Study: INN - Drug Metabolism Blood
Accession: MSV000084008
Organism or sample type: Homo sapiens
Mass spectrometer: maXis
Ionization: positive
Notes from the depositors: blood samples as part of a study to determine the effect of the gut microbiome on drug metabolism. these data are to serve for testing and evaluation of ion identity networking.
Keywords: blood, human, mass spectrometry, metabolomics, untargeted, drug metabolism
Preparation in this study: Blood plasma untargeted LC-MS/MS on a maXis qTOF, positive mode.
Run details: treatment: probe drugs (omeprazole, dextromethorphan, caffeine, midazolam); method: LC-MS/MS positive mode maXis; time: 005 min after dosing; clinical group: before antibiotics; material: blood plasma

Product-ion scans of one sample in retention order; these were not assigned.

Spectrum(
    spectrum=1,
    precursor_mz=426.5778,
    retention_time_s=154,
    mz=[110.0717,120.0802,129.1033,212.1193,257.1436,263.1682,285.1349,312.1979,313.1880,349.8531,350.2297,365.9939,394.2290,414.1911],
    intensity=[60,75,36,31,52,21,100,23,23,22,45,21,36,69]
)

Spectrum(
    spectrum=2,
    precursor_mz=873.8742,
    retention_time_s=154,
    mz=[204.0885,205.1034,259.1068,354.1818,382.1627,528.2674,674.3238,740.2885,758.8225,783.6062,798.9194,850.1561,856.3610,873.8808],
    intensity=[25,10,10,9,9,10,14,15,10,13,10,11,10,100]
)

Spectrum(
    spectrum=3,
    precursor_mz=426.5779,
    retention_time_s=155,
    mz=[110.0699,120.0821,121.0826,129.0997,227.1203,239.1272,257.1409,258.1478,262.1497,267.1488,285.1371,393.8896,414.1877,421.7317],
    intensity=[50,96,31,71,47,33,50,45,32,31,56,49,100,32]
)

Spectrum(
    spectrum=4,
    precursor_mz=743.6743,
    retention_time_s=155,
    mz=[240.1357,254.1302,337.1554,499.7393,643.9360,644.0115,649.6141,654.6255,658.0118,676.3206,737.3470,741.0316,741.2180,743.6718],
    intensity=[14,12,15,10,9,10,9,11,9,9,17,12,9,100]
)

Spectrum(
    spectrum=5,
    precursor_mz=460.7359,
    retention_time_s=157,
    mz=[167.0803,209.1352,235.1057,254.1586,263.1394,264.1436,264.1636,286.1520,288.1985,315.6714,378.2010,379.1961,451.7150,460.7309],
    intensity=[9,8,8,16,100,15,11,10,8,9,18,13,9,15]
)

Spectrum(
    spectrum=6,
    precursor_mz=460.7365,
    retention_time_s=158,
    mz=[263.1396,264.1463,320.6657,330.1692,332.1695,351.1666,355.1936,364.2131,369.1940,369.6962,377.1808,378.1973,452.2318,460.7366],
    intensity=[100,20,8,8,6,5,9,9,9,5,5,8,6,9]
)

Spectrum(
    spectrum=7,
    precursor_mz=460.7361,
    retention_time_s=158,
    mz=[254.1631,263.1410,264.1419,320.6625,329.6725,350.1733,355.1968,356.1976,369.1895,369.7092,378.1969,378.6910,424.2342,451.7364],
    intensity=[18,100,37,13,14,10,8,10,35,12,16,18,13,9]
)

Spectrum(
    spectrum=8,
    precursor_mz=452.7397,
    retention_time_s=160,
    mz=[120.0804,185.0991,254.1600,263.1403,264.1502,347.6944,350.1655,356.1905,356.7015,361.1891,370.6990,443.7304,444.2348,452.7423],
    intensity=[5,5,7,100,8,5,7,5,7,8,10,12,5,22]
)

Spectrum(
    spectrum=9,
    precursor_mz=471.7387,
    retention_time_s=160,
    mz=[86.0972,132.1022,159.0946,173.1331,201.1224,219.1698,296.1398,297.1517,324.1493,397.1767,406.1854,406.6823,413.0515,457.2962],
    intensity=[100,32,6,6,7,8,11,6,21,11,9,6,6,7]
)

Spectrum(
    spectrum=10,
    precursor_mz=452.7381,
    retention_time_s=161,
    mz=[120.0807,157.0943,210.1477,254.1588,263.1394,264.1416,265.1391,321.6746,361.1930,370.1935,408.2331,411.8959,444.2332,452.7340],
    intensity=[5,5,4,11,100,21,7,4,6,5,7,5,5,16]
)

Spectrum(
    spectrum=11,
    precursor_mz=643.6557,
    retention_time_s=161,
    mz=[86.0979,173.0931,173.1293,174.1332,175.1205,201.1248,202.1251,322.1918,332.1756,365.1982,468.2595,580.2725,635.3405,643.6480],
    intensity=[22,22,100,20,32,32,18,20,16,15,14,19,14,61]
)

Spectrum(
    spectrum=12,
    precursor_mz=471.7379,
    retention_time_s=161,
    mz=[86.0944,110.0735,114.0766,132.1008,169.0753,213.0701,213.0918,213.8937,246.1903,296.1538,340.2355,340.6602,413.8994,445.0012],
    intensity=[100,17,19,56,16,25,17,16,20,21,19,21,18,23]
)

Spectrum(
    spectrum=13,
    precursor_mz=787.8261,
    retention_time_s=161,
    mz=[286.0712,289.1243,383.1714,391.9187,474.7255,537.2073,592.8515,664.3190,692.8553,721.8135,731.9807,755.1890,767.8018,787.8320],
    intensity=[8,8,9,9,10,10,9,8,8,9,8,8,11,100]
)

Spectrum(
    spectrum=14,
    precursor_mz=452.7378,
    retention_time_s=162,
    mz=[120.0786,155.0835,185.0959,218.1395,254.1627,263.1405,264.1465,361.1951,370.2003,408.2421,443.7339,444.2296,444.7482,452.7366],
    intensity=[7,7,11,6,10,100,9,9,12,7,7,7,7,22]
)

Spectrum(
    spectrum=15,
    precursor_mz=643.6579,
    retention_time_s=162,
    mz=[173.1282,175.0356,184.0490,201.1240,202.1281,272.1688,273.1640,352.9646,466.1127,477.2036,580.2659,597.7563,637.3250,638.3246],
    intensity=[100,35,41,86,94,31,32,32,40,32,46,32,31,39]
)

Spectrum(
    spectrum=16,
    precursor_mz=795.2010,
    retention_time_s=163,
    mz=[86.0964,143.0905,226.9596,263.1374,528.2472,541.3098,580.2547,606.3444,620.5794,644.0553,731.3438,764.3514,771.3609,795.1976],
    intensity=[13,13,17,22,12,13,15,13,15,15,16,15,20,100]
)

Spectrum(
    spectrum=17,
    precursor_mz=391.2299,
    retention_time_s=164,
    mz=[134.0267,193.9209,251.0649,287.1184,305.0211,308.9485,334.8795,346.2438,346.9818,368.0684,374.2003,391.2356],
    intensity=[4,5,5,6,4,7,4,5,5,6,5,100]
)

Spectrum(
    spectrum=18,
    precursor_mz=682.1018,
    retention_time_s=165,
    mz=[155.0843,252.1392,254.1494,256.1577,263.1387,350.1436,406.1904,421.7042,423.1699,464.2158,564.9865,574.9349,577.2774,682.1053],
    intensity=[34,13,26,13,32,33,14,16,14,17,14,17,20,100]
)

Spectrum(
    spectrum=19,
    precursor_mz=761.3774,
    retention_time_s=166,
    mz=[229.1221,246.0667,269.1362,280.1352,288.9252,305.0799,370.1772,434.2057,435.2105,469.0919,596.2733,672.9049,759.7070,761.3795],
    intensity=[10,9,12,11,11,11,15,100,11,11,14,11,17,22]
)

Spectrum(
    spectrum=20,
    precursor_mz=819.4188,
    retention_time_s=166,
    mz=[212.1048,263.1406,310.1469,324.6695,466.2355,577.2723,672.4200,731.5936,733.9619,756.1526,792.3431,793.4085,815.7643,819.4125],
    intensity=[21,55,44,19,26,18,24,28,21,26,26,21,29,100]
)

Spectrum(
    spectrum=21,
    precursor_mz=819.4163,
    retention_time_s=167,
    mz=[198.0870,200.1163,263.1358,304.9818,310.1378,529.2515,577.2755,644.0106,669.8143,705.3579,772.3934,814.9054,815.9528,819.4058],
    intensity=[32,23,48,20,23,28,28,55,21,22,24,37,21,100]
)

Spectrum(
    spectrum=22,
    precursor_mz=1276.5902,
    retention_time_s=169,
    mz=[175.0341,189.1494,243.1360,344.1779,457.2696,471.1903,568.4041,929.4639,1048.4586,1169.5093,1179.6343,1245.8792,1273.6978,1276.5720],
    intensity=[46,23,23,37,25,44,25,30,49,53,25,36,33,100]
)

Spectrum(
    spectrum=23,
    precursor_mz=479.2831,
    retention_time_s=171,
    mz=[220.0370,237.1839,261.1538,273.1069,276.0453,303.0594,345.9399,357.2035,385.9767,411.9555,440.4172,476.3342,477.2675,479.2834],
    intensity=[5,6,5,5,5,6,8,7,7,5,7,5,10,100]
)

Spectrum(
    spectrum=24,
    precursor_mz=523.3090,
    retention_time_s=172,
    mz=[175.0366,177.0914,302.6741,315.9436,365.0254,369.1225,425.9268,467.9176,479.1339,479.2574,484.2280,521.1162,521.2830,523.3123],
    intensity=[6,8,7,6,7,7,8,7,6,8,6,6,11,100]
)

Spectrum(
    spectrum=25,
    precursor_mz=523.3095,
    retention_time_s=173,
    mz=[158.9628,274.0869,294.9265,314.8260,317.0103,400.8822,429.9547,432.8893,465.1034,467.1449,479.1260,521.2560,521.2961,523.3092],
    intensity=[6,6,3,4,7,5,6,6,4,5,7,4,4,100]
)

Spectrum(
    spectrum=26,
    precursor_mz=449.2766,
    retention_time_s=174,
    mz=[133.0834,134.0863,155.0994,168.1032,252.9019,281.8481,290.9421,362.9538,389.8172,400.8521,404.9165,406.0178,435.2505,438.9796],
    intensity=[54,45,100,68,48,46,31,58,28,49,32,28,48,34]
)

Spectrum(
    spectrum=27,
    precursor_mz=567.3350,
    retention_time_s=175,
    mz=[158.0763,204.0719,292.9312,389.2332,390.8171,406.9406,474.0273,498.1894,516.9980,527.0477,531.3926,565.2623,565.3141,567.3362],
    intensity=[8,8,11,17,9,10,10,8,7,9,8,10,9,100]
)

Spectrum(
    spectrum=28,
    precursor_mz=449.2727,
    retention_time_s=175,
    mz=[102.0674,165.0536,167.0924,176.8927,261.0593,287.1368,298.8403,341.2203,380.9825,394.0157,401.0414,422.8495,429.0297,449.2749],
    intensity=[11,5,8,6,4,8,6,7,5,6,6,5,9,100]
)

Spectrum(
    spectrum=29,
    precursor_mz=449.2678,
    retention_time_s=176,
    mz=[82.9455,98.9867,133.0885,168.1192,202.0547,233.0394,274.1371,299.9772,311.1778,409.0714,425.1319,431.3122,447.2666],
    intensity=[100,70,77,89,60,74,81,83,51,68,49,60,70]
)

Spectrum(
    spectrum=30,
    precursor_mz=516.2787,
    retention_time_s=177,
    mz=[103.0747,130.0878,199.0188,257.1956,258.9437,268.8967,303.2332,334.9264,343.1905,344.1895,358.9828,395.1912,513.2574,516.2858],
    intensity=[11,11,26,9,9,10,10,10,100,13,9,9,12,36]
)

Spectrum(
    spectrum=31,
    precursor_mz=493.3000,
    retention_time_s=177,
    mz=[115.0811,143.0861,189.0735,229.1655,257.1932,264.8750,282.9279,285.1866,303.1965,321.1894,435.2644,435.8240,472.3264,493.2997],
    intensity=[7,4,4,4,17,5,5,12,34,5,4,4,4,100]
)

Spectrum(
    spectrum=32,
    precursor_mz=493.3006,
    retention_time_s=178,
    mz=[124.0799,133.0854,199.1495,245.1601,257.1913,282.8645,285.1899,288.9208,303.2025,321.2133,387.9885,454.9525,468.9460,493.2982],
    intensity=[6,6,6,6,14,6,8,6,39,8,6,6,6,100]
)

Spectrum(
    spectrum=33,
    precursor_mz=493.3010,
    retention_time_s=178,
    mz=[102.0564,117.0697,144.0807,202.9295,220.9424,257.0945,257.1920,271.1150,285.1841,303.1960,321.2010,368.7986,381.0344,493.3008],
    intensity=[4,4,3,4,4,5,14,6,12,7,7,4,4,100]
)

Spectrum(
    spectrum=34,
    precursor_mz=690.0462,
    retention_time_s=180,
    mz=[173.1283,201.1248,219.1472,220.1539,247.1217,258.1462,278.8596,322.1378,343.2054,425.7098,499.2974,625.0439,628.8192,657.2036],
    intensity=[100,12,13,11,9,9,9,9,9,13,10,11,9,12]
)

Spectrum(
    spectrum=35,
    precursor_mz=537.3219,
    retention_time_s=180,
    mz=[175.1490,187.1487,188.1112,266.9671,274.9386,285.1048,335.2221,347.2137,365.2360,385.9738,518.2802,522.3386,535.3068,537.3228],
    intensity=[4,3,8,4,3,3,3,5,4,4,5,4,5,100]
)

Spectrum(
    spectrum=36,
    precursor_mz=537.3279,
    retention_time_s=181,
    mz=[109.1026,148.0352,214.9555,313.1748,316.9103,347.2198,365.2297,394.8245,420.0448,513.1591,519.2700,534.2333,535.3132,537.3260],
    intensity=[9,7,6,7,7,7,10,8,8,7,9,8,17,100]
)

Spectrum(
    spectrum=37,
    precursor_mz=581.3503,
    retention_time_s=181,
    mz=[87.0419,117.0659,131.1081,180.0991,199.1467,232.8716,299.1394,342.8751,424.8268,425.0392,442.9139,510.0619,567.2717,581.3536],
    intensity=[4,6,6,5,4,4,5,5,5,7,5,4,4,100]
)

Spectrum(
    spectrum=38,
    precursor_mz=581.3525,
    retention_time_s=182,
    mz=[83.0229,133.0896,182.0963,192.1331,199.1266,265.1085,354.9615,427.4820,447.9578,494.8710,579.2339,579.2725,579.3337,581.3500],
    intensity=[4,4,5,5,5,5,4,5,6,6,4,4,9,100]
)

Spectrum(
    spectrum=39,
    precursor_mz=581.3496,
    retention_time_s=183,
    mz=[182.9893,271.1444,323.0035,404.9438,433.1130,510.9873,519.1813,519.3188,535.0983,540.9108,562.9831,564.9448,579.3405,581.3511],
    intensity=[4,4,5,4,4,4,4,4,5,4,7,4,15,100]
)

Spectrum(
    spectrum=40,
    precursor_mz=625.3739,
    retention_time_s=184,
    mz=[540.0071,622.0287,623.0312,625.3790],
    intensity=[5,100,28,13]
)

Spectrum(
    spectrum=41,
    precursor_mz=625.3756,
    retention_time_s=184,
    mz=[540.0060,622.0290,623.0334,625.3801],
    intensity=[4,100,25,15]
)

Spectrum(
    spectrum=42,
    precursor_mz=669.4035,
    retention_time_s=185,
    mz=[242.9856,299.1384,331.9482,343.2194,473.1965,523.3206,554.6944,558.8614,622.0179,622.0591,623.0214,625.1184,627.0425,669.4072],
    intensity=[6,8,6,7,6,7,8,8,14,8,11,6,7,100]
)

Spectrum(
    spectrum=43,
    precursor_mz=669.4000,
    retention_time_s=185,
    mz=[245.1099,245.1403,312.9333,354.1498,424.8458,492.2561,502.5363,528.4616,543.8426,559.0419,622.0300,641.0058,650.6182,669.4012],
    intensity=[6,5,6,5,5,7,7,6,5,5,31,12,7,100]
)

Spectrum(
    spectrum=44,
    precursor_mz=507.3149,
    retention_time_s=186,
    mz=[83.0229,190.9882,240.9069,251.2010,261.1020,280.0971,338.1073,380.9990,386.8896,402.8974,406.9989,413.8958,504.4414,507.3160],
    intensity=[7,7,9,4,7,5,6,6,13,5,4,6,6,100]
)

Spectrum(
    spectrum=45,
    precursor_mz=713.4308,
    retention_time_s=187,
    mz=[129.1007,135.0039,181.0985,264.8412,268.9652,347.1741,382.9144,385.1994,394.8258,426.2307,523.1215,595.7202,699.3751,713.4281],
    intensity=[7,11,7,7,7,7,7,8,6,7,9,7,10,100]
)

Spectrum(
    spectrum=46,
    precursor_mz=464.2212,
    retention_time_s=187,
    mz=[134.1012,159.1170,223.1203,297.1235,298.1284,301.0629,317.3247,383.8810,414.9337,429.2374,443.2057,446.8072,448.4589,464.2169],
    intensity=[5,5,5,45,8,7,6,6,6,5,6,5,6,100]
)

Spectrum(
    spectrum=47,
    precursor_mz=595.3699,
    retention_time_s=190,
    mz=[86.0964,134.9944,168.0963,185.0960,272.1110,278.9025,358.2773,366.9329,373.4612,434.8729,538.7498,553.0318,593.3399,595.3625],
    intensity=[4,4,4,4,4,5,4,4,4,4,4,4,10,100]
)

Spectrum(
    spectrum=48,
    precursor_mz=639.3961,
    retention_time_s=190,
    mz=[136.1211,246.1333,407.7888,430.2966,439.8766,469.3753,476.9584,478.3349,518.7757,524.8799,530.7302,577.1139,630.8426,639.3953],
    intensity=[7,3,7,6,7,7,4,7,6,5,7,4,5,100]
)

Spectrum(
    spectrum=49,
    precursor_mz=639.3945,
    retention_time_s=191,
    mz=[82.9458,127.0670,169.1330,179.0463,373.8656,419.9225,448.0737,456.7929,478.0984,514.9208,537.8637,538.8005,592.7751,639.3951],
    intensity=[3,3,2,3,2,2,2,2,3,3,5,3,3,100]
)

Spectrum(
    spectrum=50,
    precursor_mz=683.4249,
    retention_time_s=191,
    mz=[135.0008,220.1237,238.1609,286.1366,299.1383,321.1340,361.7082,364.8209,451.3784,473.9554,477.2599,568.1961,580.1207,683.4257],
    intensity=[6,5,6,4,4,6,9,6,5,6,5,5,4,100]
)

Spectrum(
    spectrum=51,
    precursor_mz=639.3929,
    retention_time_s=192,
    mz=[366.9338,449.3132,462.3319,464.0674,464.1621,466.3339,467.2654,510.8925,562.7817,602.0274,605.1935,637.3811,639.3926],
    intensity=[7,6,4,6,3,3,9,8,5,10,3,6,100]
)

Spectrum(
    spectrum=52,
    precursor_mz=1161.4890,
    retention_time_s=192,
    mz=[274.0865,1129.9280,1145.8098,1147.6696,1157.4871,1157.5663,1157.6836,1157.7520,1157.8400,1157.9241,1158.4153,1159.2461,1159.5883,1159.7300],
    intensity=[31,22,27,33,38,36,48,45,100,23,47,27,39,34]
)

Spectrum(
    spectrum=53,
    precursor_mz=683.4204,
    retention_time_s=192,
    mz=[102.0544,120.0755,159.0918,181.0634,202.1179,338.6696,353.0409,427.3984,533.9379,562.6162,604.1970,655.8527,681.3457,683.4191],
    intensity=[5,6,8,7,6,5,5,7,5,6,7,4,5,100]
)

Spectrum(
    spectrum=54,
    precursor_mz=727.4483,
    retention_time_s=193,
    mz=[84.0461,86.0980,102.0545,120.0802,129.1015,130.0667,143.0821,159.0918,373.2088,638.2618,679.5421,701.7944,714.7291,727.4434],
    intensity=[14,17,22,34,18,32,15,17,21,14,14,14,15,100]
)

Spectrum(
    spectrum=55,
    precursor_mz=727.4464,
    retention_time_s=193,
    mz=[86.0971,129.1001,136.0752,191.1358,223.1091,249.1241,258.1428,330.1423,387.1617,545.2770,701.5950,703.3595,716.2534,727.4426],
    intensity=[12,13,19,13,15,15,12,16,14,12,15,14,18,100]
)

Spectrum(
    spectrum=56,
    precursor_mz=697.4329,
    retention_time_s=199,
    mz=[86.0962,87.1013,104.0516,120.0809,159.0905,209.1010,261.1642,343.1664,343.2067,368.2097,455.2366,483.7872,654.3515,697.4385],
    intensity=[26,8,10,11,8,11,13,8,8,8,9,9,12,100]
)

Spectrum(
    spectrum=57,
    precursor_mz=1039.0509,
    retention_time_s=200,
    mz=[86.0956,136.0759,201.1239,204.0888,328.2306,343.2093,703.4067,1016.8093,1026.9374,1032.5258,1032.6823,1037.0176,1037.2579,1039.0493],
    intensity=[21,15,16,17,16,85,19,20,15,17,15,17,16,100]
)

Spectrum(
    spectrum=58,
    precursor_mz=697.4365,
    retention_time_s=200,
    mz=[129.1028,136.0756,141.1050,186.1186,223.1509,326.6619,339.6734,343.2071,366.1737,472.2748,582.8040,602.3854,670.5721,697.4285],
    intensity=[8,10,9,8,9,8,8,8,10,9,8,8,11,100]
)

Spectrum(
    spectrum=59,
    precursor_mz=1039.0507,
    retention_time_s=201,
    mz=[204.0878,215.1435,272.1617,273.1666,328.2238,343.2118,344.2194,699.4404,802.4629,989.9967,1004.2664,1032.3607,1032.5372,1039.0457],
    intensity=[16,12,14,15,38,100,29,13,23,15,13,16,24,70]
)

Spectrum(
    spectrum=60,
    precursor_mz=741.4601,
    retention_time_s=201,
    mz=[179.0924,183.1510,209.0997,212.1047,213.1626,489.2239,561.2780,682.8432,686.3859,707.0461,720.3425,724.6337,739.4399,741.4593],
    intensity=[5,8,8,8,5,5,6,6,6,6,6,8,9,100]
)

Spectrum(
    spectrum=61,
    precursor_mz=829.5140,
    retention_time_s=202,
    mz=[101.0694,187.1458,188.1472,215.1398,245.1271,277.1233,328.2248,329.2286,343.2100,344.2120,376.1841,427.2940,505.2777,829.5181],
    intensity=[7,30,8,34,9,8,30,8,100,17,7,11,7,19]
)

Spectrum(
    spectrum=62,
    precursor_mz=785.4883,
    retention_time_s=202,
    mz=[102.0585,313.1739,378.9473,597.3685,690.6317,697.6096,729.7158,732.9351,756.7752,757.3498,759.4580,783.7299,783.9004,785.4810],
    intensity=[19,10,12,12,16,10,16,14,16,14,16,20,16,100]
)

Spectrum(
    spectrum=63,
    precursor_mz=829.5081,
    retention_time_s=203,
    mz=[120.0797,159.0917,187.1448,213.1592,215.1389,217.1360,254.1601,328.2239,329.2345,343.2101,344.2151,356.1956,427.2922,788.4099],
    intensity=[13,9,29,9,34,9,7,17,8,100,10,9,9,8]
)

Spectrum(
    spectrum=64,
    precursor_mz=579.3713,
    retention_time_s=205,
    mz=[285.1310,307.0538,323.0367,340.1570,359.0047,420.9782,441.1505,449.4918,454.7769,458.9203,472.5007,511.0101,577.3218,579.3658],
    intensity=[8,9,7,10,10,11,10,11,9,10,12,8,10,100]
)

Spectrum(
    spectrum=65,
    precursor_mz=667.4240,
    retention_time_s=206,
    mz=[162.0578,270.8556,299.1318,404.8979,427.0251,449.0966,481.0040,489.3160,554.2688,584.2562,589.2670,623.0411,625.2599,667.4218],
    intensity=[4,4,3,4,4,4,3,4,3,3,3,3,3,100]
)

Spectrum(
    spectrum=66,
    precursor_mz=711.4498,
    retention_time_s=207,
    mz=[113.0225,158.0771,262.0202,336.8579,399.1914,443.0727,528.3313,537.2800,550.8713,571.2053,622.0345,624.8538,656.3524,711.4556],
    intensity=[6,6,6,6,5,6,6,5,5,5,5,7,5,100]
)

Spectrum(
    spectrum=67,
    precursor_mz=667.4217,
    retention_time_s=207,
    mz=[133.0970,158.9571,163.0417,178.1382,202.0845,324.1374,453.3389,470.8966,530.2067,580.3183,607.6417,622.0399,623.0548,667.4275],
    intensity=[4,4,4,4,4,5,4,4,4,4,4,7,4,100]
)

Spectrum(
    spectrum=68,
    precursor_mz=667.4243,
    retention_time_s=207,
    mz=[196.0540,215.1236,301.0441,308.1196,379.1149,443.0706,467.2794,489.3147,491.1381,512.3026,588.5233,622.0233,664.3225,667.4221],
    intensity=[4,5,5,7,4,4,5,5,4,5,5,9,5,100]
)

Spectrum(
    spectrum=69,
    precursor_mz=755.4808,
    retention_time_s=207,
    mz=[86.0938,137.1140,213.0965,243.1539,338.1757,385.7210,555.2698,598.1497,641.3529,674.0124,694.3696,728.4278,753.4683,755.4781],
    intensity=[14,4,5,6,5,5,5,5,8,5,5,5,4,100]
)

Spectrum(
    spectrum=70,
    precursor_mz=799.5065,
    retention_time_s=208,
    mz=[84.0443,120.0848,179.0614,185.1679,189.0783,271.2247,272.1622,646.8912,724.2058,792.1908,792.4262,796.6929,797.4200,799.5036],
    intensity=[11,7,6,8,8,6,9,9,7,6,7,10,8,100]
)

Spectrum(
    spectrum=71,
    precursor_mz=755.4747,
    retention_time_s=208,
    mz=[87.0519,136.0749,168.1192,171.1118,183.1184,213.1732,334.8181,407.2742,436.8992,438.9481,671.3664,691.8495,703.1354,755.4766],
    intensity=[6,11,6,6,6,7,6,6,6,6,6,10,6,100]
)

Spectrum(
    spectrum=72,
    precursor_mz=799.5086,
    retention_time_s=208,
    mz=[86.0977,129.1023,130.0639,209.0946,352.7686,494.7723,630.1258,682.3528,694.3881,705.3552,755.9283,766.5662,796.9546,799.5012],
    intensity=[9,5,8,5,6,7,6,5,6,5,5,7,7,100]
)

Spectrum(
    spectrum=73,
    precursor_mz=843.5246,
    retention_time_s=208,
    mz=[86.0964,129.1018,171.1146,175.0286,201.1280,498.7842,524.3381,700.9463,747.0461,800.4923,816.7437,822.5781,841.4280,843.5264],
    intensity=[14,11,10,9,9,10,10,10,9,9,11,13,16,100]
)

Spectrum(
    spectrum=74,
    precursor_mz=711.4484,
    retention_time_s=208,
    mz=[266.1301,418.2554,432.8575,536.3174,539.0294,554.2410,563.3082,592.8369,599.1302,608.8365,611.8574,629.7479,709.4256,711.4509],
    intensity=[4,6,7,7,5,4,5,5,5,6,8,5,6,100]
)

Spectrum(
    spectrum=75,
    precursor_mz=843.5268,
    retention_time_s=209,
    mz=[187.0714,223.1369,298.1582,651.4105,779.1654,788.5572,807.9886,821.2348,824.9218,826.3000,829.6240,841.1777,841.2186,843.5312],
    intensity=[8,7,9,7,11,8,9,7,8,10,9,8,14,100]
)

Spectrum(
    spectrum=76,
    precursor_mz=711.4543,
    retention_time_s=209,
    mz=[129.0392,227.1279,251.1550,253.1904,344.8906,408.9721,482.8399,513.2781,520.7687,606.3561,692.0552,705.3607,709.4318,711.4490],
    intensity=[12,12,9,11,9,9,11,9,14,9,15,12,15,100]
)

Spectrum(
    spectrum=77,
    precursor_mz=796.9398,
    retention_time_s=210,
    mz=[86.0983,158.1055,168.0762,197.1271,241.0762,512.7729,537.7972,569.6345,673.8317,693.8716,700.8701,752.9357,792.1946,796.9387],
    intensity=[42,46,40,54,49,38,39,55,46,39,44,76,62,100]
)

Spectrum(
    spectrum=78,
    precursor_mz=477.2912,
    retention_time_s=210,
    mz=[151.0849,164.9162,293.1904,299.1508,301.0158,344.0555,345.7942,399.3289,426.8579,436.1834,441.2381,450.2114,467.7462,477.2934],
    intensity=[10,8,9,8,8,13,9,10,9,8,10,8,7,100]
)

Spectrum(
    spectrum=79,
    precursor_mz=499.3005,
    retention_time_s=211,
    mz=[89.0613,95.0839,147.1001,167.1087,169.1136,213.1543,215.1853,225.2004,227.1544,333.6518,399.1248,461.2659,488.8082,499.2995],
    intensity=[12,10,21,9,16,9,12,16,12,14,13,10,12,100]
)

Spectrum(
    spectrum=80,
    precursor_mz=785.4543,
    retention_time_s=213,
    mz=[86.0956,120.0796,129.1008,159.0901,217.0824,229.1183,245.0766,717.8967,720.4194,750.5087,753.8778,763.0173,768.8647,781.0097],
    intensity=[100,93,65,78,44,31,53,34,32,29,29,31,29,28]
)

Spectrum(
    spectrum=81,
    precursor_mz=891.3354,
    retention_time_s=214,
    mz=[84.0441,120.0798,129.1017,159.0922,173.1278,859.5561,865.5816,866.4354,871.8383,873.9519,885.8942,888.4078,888.5549,888.7856],
    intensity=[31,100,33,60,35,29,27,35,27,27,31,33,33,32]
)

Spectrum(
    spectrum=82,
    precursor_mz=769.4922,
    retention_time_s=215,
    mz=[86.0955,102.0547,120.0804,129.1039,130.0646,159.0918,185.1306,233.1340,240.1339,656.0818,721.1413,732.5178,765.5256,769.4897],
    intensity=[31,15,22,30,19,10,11,11,14,11,15,12,11,100]
)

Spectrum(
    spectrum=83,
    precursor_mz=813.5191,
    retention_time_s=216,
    mz=[84.0429,120.0807,129.1011,159.0894,217.0806,245.0752,568.3209,668.2946,697.9114,746.9675,755.6794,808.4604,808.6587,813.5132],
    intensity=[19,16,16,17,16,17,9,10,9,9,9,12,9,100]
)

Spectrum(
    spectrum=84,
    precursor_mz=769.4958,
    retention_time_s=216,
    mz=[86.0972,110.0729,120.0787,121.0841,129.1022,181.0607,194.1222,635.0809,716.8138,721.6678,752.1657,755.5988,757.6229,769.4917],
    intensity=[19,11,31,12,14,14,12,11,12,16,12,15,14,100]
)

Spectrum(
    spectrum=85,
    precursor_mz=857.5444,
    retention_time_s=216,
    mz=[86.0946,120.0801,126.0559,159.0947,183.1476,197.1240,789.5858,796.0052,810.7214,828.7767,837.4630,847.3099,850.8895,857.5433],
    intensity=[13,35,11,14,13,11,11,11,11,12,11,11,14,100]
)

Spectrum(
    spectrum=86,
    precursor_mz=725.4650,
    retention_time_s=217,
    mz=[86.0967,104.0728,120.0813,201.1241,237.7847,299.1671,501.9388,515.9503,540.7977,555.6960,684.3966,714.8995,723.4460,725.4657],
    intensity=[20,10,33,10,13,10,11,10,10,11,13,22,18,100]
)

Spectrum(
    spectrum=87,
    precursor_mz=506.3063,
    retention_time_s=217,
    mz=[95.0452,103.0750,129.0882,133.0912,169.1154,213.1183,285.1758,303.1907,330.9843,380.1949,413.0995,486.9032,487.2991,506.3068],
    intensity=[10,8,11,7,10,9,7,8,9,10,8,8,7,100]
)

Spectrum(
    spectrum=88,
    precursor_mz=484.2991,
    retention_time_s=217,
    mz=[89.0571,129.0916,145.0895,180.1091,205.0919,272.8774,372.8803,426.8592,441.0498,442.9557,480.9030,481.2702,482.2934,484.2934],
    intensity=[10,9,8,13,7,9,8,8,11,10,7,10,15,100]
)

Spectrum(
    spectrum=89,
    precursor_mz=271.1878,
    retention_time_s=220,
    mz=[84.0879,144.9259,147.1178,218.0580,252.2021,253.8631,255.1691,256.2614,271.1884],
    intensity=[7,7,8,7,8,5,8,11,100]
)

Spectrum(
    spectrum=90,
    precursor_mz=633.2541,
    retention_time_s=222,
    mz=[231.8687,239.1148,269.2035,271.1455,275.1015,299.1385,300.1437,315.1425,326.1284,413.8589,429.1672,515.2361,517.2568,633.2603],
    intensity=[9,9,8,15,9,29,15,10,12,9,13,13,8,100]
)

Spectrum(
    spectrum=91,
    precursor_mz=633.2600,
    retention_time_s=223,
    mz=[80.9459,135.0957,158.0899,209.0936,213.0974,255.1248,275.2756,299.1416,325.1555,395.3373,478.8350,483.0034,631.3737,633.2546],
    intensity=[10,12,12,15,14,11,9,31,12,14,11,12,10,100]
)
